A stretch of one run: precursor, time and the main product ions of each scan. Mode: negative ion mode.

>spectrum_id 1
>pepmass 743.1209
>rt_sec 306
mass       I (%)
497.108    89
469.034    18
442.064    41
415.110    81
387.008    18
361.083    12
360.062    71
333.099    24
306.023    6
305.023    30
278.065    64
251.111    18
224.024    6
223.024    30
197.065    6
196.060    100
141.015    63
114.055    12
$$$$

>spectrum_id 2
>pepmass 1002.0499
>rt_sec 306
mass       I (%)
961.045    31
880.050    5
879.054    38
798.049    8
797.041    69
716.054    9
715.032    84
634.041    9
633.033    100
552.034    8
551.031    78
470.027    6
469.022    93
388.031    9
387.022    79
305.023    51
223.024    17
141.019    22
$$$$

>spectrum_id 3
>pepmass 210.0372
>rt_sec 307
mass       I (%)
128.040    100
$$$$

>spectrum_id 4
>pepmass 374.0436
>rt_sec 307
mass       I (%)
128.036    100
$$$$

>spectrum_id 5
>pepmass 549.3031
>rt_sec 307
mass       I (%)
232.011    5
210.038    8
141.017    5
128.033    100
$$$$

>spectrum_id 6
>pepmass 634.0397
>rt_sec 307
mass       I (%)
388.028    13
387.024    8
306.025    51
305.022    49
224.023    21
223.019    40
142.020    29
141.017    100
$$$$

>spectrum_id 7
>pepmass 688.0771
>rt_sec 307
mass       I (%)
524.070    4
442.063    33
388.028    4
387.027    13
360.066    69
306.022    18
305.022    68
278.060    45
224.027    8
223.019    36
196.060    86
142.020    10
141.017    100
114.059    5
$$$$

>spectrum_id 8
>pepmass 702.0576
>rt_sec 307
mass       I (%)
560.038    14
478.026    59
456.043    15
442.072    25
396.024    87
387.024    8
374.040    53
360.072    34
314.026    100
305.018    36
292.042    35
278.058    13
232.022    11
223.021    15
210.040    99
196.058    51
141.015    32
128.035    12
$$$$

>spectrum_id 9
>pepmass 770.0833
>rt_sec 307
mass       I (%)
606.071    5
524.070    31
469.025    7
442.066    100
387.029    44
374.043    6
360.069    96
305.022    60
278.067    34
223.021    27
210.044    4
196.060    28
141.017    33
$$$$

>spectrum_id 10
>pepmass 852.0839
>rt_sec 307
mass       I (%)
688.079    8
606.075    28
551.033    6
525.071    5
524.067    76
469.031    25
442.069    100
387.024    47
360.064    64
305.025    54
278.058    13
223.017    13
196.058    26
141.019    17
$$$$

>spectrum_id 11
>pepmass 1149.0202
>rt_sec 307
mass       I (%)
1067.004   33
986.016    9
985.006    100
961.048    21
903.995    7
903.019    88
879.049    23
820.999    62
797.028    73
739.001    23
715.046    52
656.998    8
633.039    62
551.037    27
551.013    19
469.025    24
387.021    21
305.022    10
$$$$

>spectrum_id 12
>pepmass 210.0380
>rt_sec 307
mass       I (%)
128.036    100
$$$$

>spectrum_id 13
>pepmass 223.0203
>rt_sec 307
mass       I (%)
59.016     100
$$$$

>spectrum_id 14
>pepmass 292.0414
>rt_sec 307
mass       I (%)
128.035    100
59.015     24
$$$$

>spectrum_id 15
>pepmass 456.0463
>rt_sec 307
mass       I (%)
232.018    15
210.038    72
128.035    100
$$$$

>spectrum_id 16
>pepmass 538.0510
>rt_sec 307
mass       I (%)
314.018    17
292.037    4
232.018    16
210.038    100
141.015    4
128.035    38
$$$$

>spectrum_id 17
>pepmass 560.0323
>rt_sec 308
mass       I (%)
396.029    5
315.030    5
314.023    100
232.016    63
210.038    52
128.033    26
$$$$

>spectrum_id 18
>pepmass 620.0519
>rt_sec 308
mass       I (%)
396.024    19
374.046    8
314.023    56
292.037    16
232.018    10
210.038    100
141.017    4
128.035    10
$$$$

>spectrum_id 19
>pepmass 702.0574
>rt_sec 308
mass       I (%)
560.042    11
478.026    58
456.043    12
396.024    74
374.040    49
314.018    100
305.015    5
292.037    28
232.018    9
210.038    99
141.017    7
128.036    9
$$$$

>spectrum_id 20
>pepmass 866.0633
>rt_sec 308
mass       I (%)
806.030    4
724.035    18
642.036    100
620.043    4
560.032    87
538.046    18
478.029    89
456.055    18
396.024    37
387.018    5
374.035    19
314.026    26
305.022    6
292.039    8
210.036    17
128.035    4
$$$$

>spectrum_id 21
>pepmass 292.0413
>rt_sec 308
mass       I (%)
128.038    100
$$$$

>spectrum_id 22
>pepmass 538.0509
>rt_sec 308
mass       I (%)
314.023    20
232.018    16
210.038    100
128.033    34
$$$$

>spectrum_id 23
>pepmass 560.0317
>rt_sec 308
mass       I (%)
396.015    5
314.021    100
232.018    79
210.036    39
150.021    6
128.036    15
$$$$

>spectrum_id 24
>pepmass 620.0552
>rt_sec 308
mass       I (%)
396.027    15
374.040    10
314.021    58
292.042    15
232.020    8
210.038    100
141.017    4
128.033    9
$$$$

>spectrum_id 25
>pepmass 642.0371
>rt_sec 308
mass       I (%)
478.020    6
396.024    29
314.023    100
292.039    4
232.016    18
210.038    16
$$$$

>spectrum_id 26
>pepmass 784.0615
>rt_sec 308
mass       I (%)
642.029    12
561.036    4
560.032    62
538.052    5
478.026    100
456.049    24
396.024    61
374.040    25
314.018    29
292.039    14
210.036    17
$$$$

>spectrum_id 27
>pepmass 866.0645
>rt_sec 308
mass       I (%)
724.035    19
642.033    79
560.035    88
538.042    11
478.029    100
456.040    19
396.027    25
374.040    14
314.021    13
292.039    4
210.038    12
$$$$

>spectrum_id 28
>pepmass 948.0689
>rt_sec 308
mass       I (%)
888.037    7
806.042    30
725.045    4
724.039    100
643.051    4
642.033    81
620.054    8
560.032    91
538.046    8
478.026    31
456.037    11
396.024    11
387.024    4
374.035    5
314.023    6
$$$$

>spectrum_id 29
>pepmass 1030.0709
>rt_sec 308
mass       I (%)
970.060    9
888.041    28
807.040    5
806.046    100
724.043    49
702.060    6
642.029    64
620.039    4
560.028    24
478.023    11
396.027    4
$$$$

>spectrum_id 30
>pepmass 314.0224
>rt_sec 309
mass       I (%)
232.018    9
150.023    100
$$$$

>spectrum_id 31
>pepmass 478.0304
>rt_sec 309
mass       I (%)
314.018    16
232.022    100
150.020    16
$$$$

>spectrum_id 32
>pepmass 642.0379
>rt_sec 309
mass       I (%)
478.029    7
396.021    33
314.021    100
232.020    26
$$$$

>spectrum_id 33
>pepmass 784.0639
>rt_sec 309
mass       I (%)
642.036    14
560.035    75
538.052    6
478.029    100
469.025    5
456.046    25
396.029    65
387.024    31
374.040    25
314.023    30
305.023    66
292.042    20
223.021    18
210.038    21
141.017    21
$$$$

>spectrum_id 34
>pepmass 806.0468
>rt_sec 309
mass       I (%)
642.040    24
561.036    4
560.032    73
479.028    6
478.029    100
456.046    8
397.042    6
396.027    57
387.018    4
374.043    11
314.021    42
292.042    7
232.018    4
210.038    6
$$$$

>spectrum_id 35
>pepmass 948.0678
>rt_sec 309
mass       I (%)
888.050    5
806.038    22
725.034    5
724.039    100
642.036    71
620.047    6
560.035    92
538.042    5
478.026    21
456.052    8
396.027    10
314.021    4
$$$$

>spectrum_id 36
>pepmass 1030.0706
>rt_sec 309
mass       I (%)
970.056    10
888.050    27
807.040    6
806.042    100
724.039    51
702.063    5
642.040    60
633.035    4
620.054    5
560.025    19
478.026    13
396.024    4
$$$$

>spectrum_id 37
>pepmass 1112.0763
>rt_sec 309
mass       I (%)
1052.048   22
970.038    27
889.034    6
888.050    100
806.038    42
724.035    61
642.033    18
560.035    10
$$$$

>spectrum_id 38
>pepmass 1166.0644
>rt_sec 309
mass       I (%)
1125.035   52
1125.007   32
1043.057   52
961.053    62
888.029    38
879.041    88
806.022    22
797.032    85
724.035    40
715.042    87
642.058    16
642.036    17
634.033    15
633.028    100
551.027    89
469.025    68
387.018    66
305.027    44
$$$$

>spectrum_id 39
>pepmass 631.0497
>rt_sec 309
mass       I (%)
465.061    25
406.981    25
406.029    25
405.016    75
383.051    50
325.019    25
323.026    100
314.003    25
303.001    25
302.972    25
150.020    25
$$$$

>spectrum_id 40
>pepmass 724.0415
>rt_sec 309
mass       I (%)
560.028    13
478.029    65
396.023    91
314.023    100
232.018    9
$$$$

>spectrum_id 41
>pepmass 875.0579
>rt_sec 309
mass       I (%)
733.027    41
651.039    49
569.042    22
560.034    11
551.023    6
487.048    6
478.032    35
469.021    11
465.046    4
405.025    11
405.014    4
396.021    74
387.007    4
315.017    4
314.025    100
305.025    11
232.016    9
141.015    6
$$$$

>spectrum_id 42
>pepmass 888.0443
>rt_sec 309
mass       I (%)
806.033    5
724.034    19
643.022    6
642.029    55
560.031    100
478.023    58
396.026    23
314.018    17
232.020    6
$$$$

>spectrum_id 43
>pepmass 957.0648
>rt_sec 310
mass       I (%)
897.024    24
815.046    49
733.027    83
724.034    10
715.015    10
651.036    100
642.021    22
569.032    35
560.028    46
551.026    10
547.056    7
478.029    22
469.018    7
396.021    17
387.021    10
314.018    17
305.015    10
141.015    14
$$$$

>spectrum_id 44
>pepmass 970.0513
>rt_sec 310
mass       I (%)
888.045    5
806.041    37
724.034    74
643.026    7
642.039    100
560.028    59
478.026    29
396.023    8
$$$$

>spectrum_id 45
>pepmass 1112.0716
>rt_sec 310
mass       I (%)
1052.051   19
970.033    29
889.071    6
888.049    100
806.049    31
724.042    46
642.036    17
560.038    10
478.026    5
$$$$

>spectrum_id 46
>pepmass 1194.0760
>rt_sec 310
mass       I (%)
1134.050   42
1052.047   32
971.053    10
970.042    100
888.049    30
806.037    40
724.031    13
642.046    10
633.035    4
$$$$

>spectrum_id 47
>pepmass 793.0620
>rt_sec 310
mass       I (%)
651.046    48
569.039    100
547.069    8
547.049    15
487.033    28
465.052    8
465.013    8
405.039    19
383.045    8
323.026    8
305.027    8
227.803    8
226.848    8
$$$$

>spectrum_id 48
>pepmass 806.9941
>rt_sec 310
mass       I (%)
643.029    19
642.990    7
569.029    7
561.032    100
560.061    15
560.041    49
480.037    7
479.040    71
478.991    11
478.032    68
398.011    5
397.034    49
396.983    9
396.029    34
315.027    31
314.013    34
233.025    5
232.018    9
$$$$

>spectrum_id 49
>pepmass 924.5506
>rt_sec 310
mass       I (%)
888.049    75
724.050    75
643.051    50
642.032    75
561.013    50
560.021    75
551.020    75
479.031    100
478.057    50
478.023    75
469.012    75
397.031    50
396.023    75
387.029    75
315.022    50
314.020    50
305.022    100
141.015    50
$$$$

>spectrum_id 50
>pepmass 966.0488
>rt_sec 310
mass       I (%)
906.040    29
824.045    39
742.040    53
660.069    29
638.058    39
578.050    49
554.019    20
552.036    20
551.026    49
496.042    20
479.037    20
474.047    29
469.024    29
387.021    49
305.020    39
228.049    29
223.017    29
141.020    100
$$$$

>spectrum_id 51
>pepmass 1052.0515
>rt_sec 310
mass       I (%)
970.051    9
888.041    46
806.041    62
725.052    5
724.042    100
642.032    58
560.038    37
478.026    8
396.015    4
$$$$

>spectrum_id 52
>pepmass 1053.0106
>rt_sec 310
mass       I (%)
971.023    16
912.013    9
889.050    52
888.041    22
829.985    8
807.039    87
806.037    37
726.044    8
725.048    100
724.042    65
643.029    38
642.039    51
561.036    46
560.034    39
479.040    9
479.016    6
478.023    12
314.030    8
$$$$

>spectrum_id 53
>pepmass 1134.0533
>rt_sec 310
mass       I (%)
1052.042   14
971.044    6
970.059    61
888.041    73
807.051    7
806.033    100
724.038    43
642.043    37
560.038    11
478.029    6
$$$$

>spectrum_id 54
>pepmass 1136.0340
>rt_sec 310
mass       I (%)
1075.990   94
994.997    14
994.018    77
972.052    30
970.046    22
970.020    14
912.026    100
890.047    41
889.025    16
888.057    36
888.011    15
829.997    18
808.053    34
807.059    16
806.026    43
724.038    22
642.046    15
551.036    27
$$$$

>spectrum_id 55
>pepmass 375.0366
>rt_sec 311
mass       I (%)
211.041    10
210.038    8
129.038    87
128.035    100
$$$$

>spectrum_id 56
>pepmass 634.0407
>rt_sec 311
mass       I (%)
388.028    8
387.029    5
306.024    30
305.020    39
224.023    12
223.021    33
142.020    21
141.017    100
$$$$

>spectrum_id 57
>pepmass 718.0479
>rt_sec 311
mass       I (%)
469.024    6
389.025    5
387.026    42
306.027    6
305.022    100
223.021    30
141.017    35
$$$$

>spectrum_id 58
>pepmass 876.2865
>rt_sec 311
mass       I (%)
630.961    24
390.040    24
390.020    16
389.036    24
389.019    16
388.028    32
387.029    68
308.041    16
308.019    16
307.045    16
307.035    43
306.029    40
305.025    100
225.025    16
224.025    24
223.027    32
142.021    24
141.018    32
$$$$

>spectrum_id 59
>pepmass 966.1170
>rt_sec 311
mass       I (%)
660.026    5
633.028    15
578.044    7
551.033    43
469.027    48
387.026    100
305.020    36
223.017    12
141.015    11
$$$$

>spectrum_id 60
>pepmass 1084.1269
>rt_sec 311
mass       I (%)
1043.056   26
962.045    7
961.048    35
880.040    7
879.044    40
798.039    6
797.043    49
716.052    12
715.041    100
633.035    94
552.026    6
551.036    90
470.035    6
469.030    52
387.029    55
305.022    34
223.019    9
141.017    13
$$$$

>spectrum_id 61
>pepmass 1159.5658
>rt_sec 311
mass       I (%)
1134.045   15
1043.065   23
970.038    12
961.043    39
879.040    30
797.035    52
716.022    15
715.034    93
633.024    100
552.043    9
552.016    9
551.013    64
470.026    9
469.021    56
387.024    60
305.027    37
223.017    15
141.020    12
$$$$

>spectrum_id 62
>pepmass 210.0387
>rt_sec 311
mass       I (%)
128.039    100
$$$$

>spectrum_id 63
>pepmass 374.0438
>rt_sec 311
mass       I (%)
210.036    8
128.036    100
$$$$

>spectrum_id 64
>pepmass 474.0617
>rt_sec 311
mass       I (%)
228.052    24
146.045    100
141.018    15
116.033    7
$$$$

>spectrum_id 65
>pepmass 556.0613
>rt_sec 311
mass       I (%)
332.033    15
310.061    6
305.022    6
229.050    4
228.047    100
223.021    7
146.048    94
143.019    6
142.020    6
141.013    20
$$$$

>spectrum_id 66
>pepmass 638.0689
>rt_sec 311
mass       I (%)
414.030    8
392.043    5
332.035    25
310.047    14
305.022    4
305.005    4
302.026    4
228.049    100
223.023    7
146.045    61
141.018    21
$$$$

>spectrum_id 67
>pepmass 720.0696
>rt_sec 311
mass       I (%)
578.040    4
578.020    4
496.023    11
474.059    11
414.036    44
392.049    39
387.032    9
384.019    6
332.033    21
310.049    30
309.031    4
308.036    6
307.031    4
305.020    24
228.049    100
223.019    13
146.042    18
141.017    14
$$$$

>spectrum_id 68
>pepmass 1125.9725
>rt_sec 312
mass       I (%)
962.050    31
961.039    11
880.048    37
879.040    19
799.032    5
798.047    100
797.035    53
716.045    55
715.034    45
634.043    47
633.035    72
552.036    15
551.030    31
470.029    12
469.027    26
388.031    6
387.021    18
305.025    12
$$$$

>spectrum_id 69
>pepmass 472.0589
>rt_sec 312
mass       I (%)
144.028    24
143.994    13
143.023    37
142.021    55
141.020    100
61.990     6
61.020     8
60.021     8
59.014     25
$$$$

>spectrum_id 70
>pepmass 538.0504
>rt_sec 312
mass       I (%)
314.023    14
292.049    6
232.022    16
210.038    100
142.018    5
141.018    14
128.038    25
127.998    13
$$$$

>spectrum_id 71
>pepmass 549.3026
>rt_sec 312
mass       I (%)
314.023    8
292.034    8
232.022    11
210.038    100
141.015    8
128.039    19
$$$$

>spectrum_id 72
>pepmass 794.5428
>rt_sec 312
mass       I (%)
630.968    50
548.953    50
467.012    100
387.015    50
303.003    50
299.008    50
210.042    100
141.018    50
$$$$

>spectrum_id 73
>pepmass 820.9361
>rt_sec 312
mass       I (%)
739.004    10
656.997    42
574.990    86
492.989    79
410.985    100
328.985    18
$$$$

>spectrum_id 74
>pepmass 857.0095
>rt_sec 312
mass       I (%)
739.008    6
657.008    29
633.038    6
611.013    6
574.990    52
529.035    6
528.984    8
492.976    67
492.955    11
412.006    6
410.982    100
387.024    6
364.978    8
328.985    34
246.979    6
141.013    6
$$$$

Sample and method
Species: Homo sapiens
MS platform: ABI Sciex 6600 TripleTOF
Genotype: circLARP2 knockout
Material: Cultured cells
Strain: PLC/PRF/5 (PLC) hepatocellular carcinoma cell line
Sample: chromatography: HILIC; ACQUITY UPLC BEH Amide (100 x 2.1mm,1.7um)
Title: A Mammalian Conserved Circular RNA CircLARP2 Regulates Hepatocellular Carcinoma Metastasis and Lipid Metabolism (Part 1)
